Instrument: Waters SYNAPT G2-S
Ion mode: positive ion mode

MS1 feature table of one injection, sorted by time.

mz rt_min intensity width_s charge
775.581 11.53 3.7e2 43 -
291.141 11.54 4.3e2 127 -
732.585 11.54 3.9e2 12 -
908.699 11.56 5.0e2 48 -
309.279 11.56 5.0e2 38 -
526.431 11.56 4.8e2 27 -
910.714 11.56 4.2e2 9 -
964.765 11.56 3.7e2 58 -
431.349 11.56 3.6e2 5 -
813.635 11.59 7.5e2 79 -
335.168 11.59 7.0e2 46 -
770.563 11.59 5.8e2 33 -
705.536 11.59 4.8e2 25 -
483.344 11.59 4.7e2 16 -
351.098 11.59 4.4e2 15 -
834.238 11.59 4.4e2 38 -
776.579 11.59 4.2e2 15 -
594.457 11.59 3.9e2 81 -
917.698 11.61 6.4e2 36 -
863.635 11.61 4.0e2 40 -
677.475 11.61 3.9e2 31 -
773.573 11.61 3.9e2 8 -
759.554 11.61 3.7e2 16 -
661.501 11.61 3.7e2 14 -
920.738 11.62 8.6e2 22 1
593.420 11.62 7.9e2 5 -
694.550 11.62 5.1e2 31 -
720.528 11.62 4.8e2 28 -
771.552 11.62 4.3e2 10 -
313.185 11.62 4.0e2 12 -
598.628 11.64 4.9e3 12 1
621.360 11.64 6.8e2 26 1
672.539 11.64 4.2e2 6 1
726.544 11.66 5.3e2 8 -
1019.773 11.67 7.4e3 4 1
327.253 11.67 7.2e3 4 1
1035.747 11.67 4.5e3 4 1
542.565 11.67 6.4e2 7 -
478.365 11.67 5.6e2 4 -
728.603 11.67 4.2e2 36 -
579.339 11.67 4.1e2 6 -
557.410 11.67 3.7e2 22 -
939.692 11.69 4.2e2 7 -
723.048 11.71 8.9e2 5 2
638.554 11.71 5.7e2 9 -
217.105 11.71 5.4e2 16 -
489.284 11.73 7.4e2 18 -
733.526 11.73 6.0e2 7 -
792.704 11.73 5.1e2 32 -
172.094 11.74 3.9e2 17 -
334.338 11.74 3.8e2 8 -
539.354 11.76 8.7e2 9 -
481.473 11.76 5.7e2 10 -
527.349 11.76 5.5e2 4 -
544.460 11.76 4.8e2 10 -
722.551 11.78 1.9e3 14 2
593.417 11.78 7.3e2 16 -
748.554 11.78 5.6e2 12 -
814.636 11.78 5.2e2 48 -
706.505 11.78 4.5e2 37 -
442.301 11.78 4.4e2 17 -
471.384 11.78 4.1e2 4 -
638.483 11.79 6.7e2 19 -
144.982 11.79 6.2e2 35 -
539.382 11.79 5.2e2 13 1
809.573 11.79 4.6e2 13 -
550.415 11.79 4.0e2 23 -
810.630 11.79 3.9e2 13 -
694.538 11.79 3.6e2 10 -
601.435 11.81 6.6e2 79 -
950.711 11.81 6.1e2 16 -
658.511 11.81 4.2e2 33 -
849.615 11.81 3.7e2 11 -
505.183 11.83 1.1e3 82 -
583.404 11.83 5.2e2 45 -
952.728 11.83 4.7e2 28 -
994.742 11.83 4.7e2 19 -
706.517 11.83 3.6e2 11 -
304.304 11.86 5.7e2 13 -
814.651 11.86 5.5e2 9 -
866.695 11.86 5.0e2 11 -
914.676 11.86 5.0e2 22 -
368.424 11.86 4.4e2 23 -
337.106 11.86 4.3e2 18 -
957.759 11.86 3.9e2 11 1
414.269 11.86 3.9e2 28 -
770.554 11.86 3.8e2 9 -
815.642 11.86 3.6e2 6 -
485.305 11.87 5.0e2 7 -
766.605 11.87 5.0e2 10 -
951.712 11.87 4.0e2 10 -
506.317 11.89 8.2e2 89 -
717.508 11.89 6.5e2 18 -
833.240 11.89 6.2e2 14 -
720.520 11.89 6.1e2 12 -
787.615 11.89 5.2e2 32 -
946.754 11.89 4.0e2 35 1
773.567 11.89 3.6e2 11 -
677.512 11.89 3.6e2 32 -
906.685 11.91 9.2e2 12 -
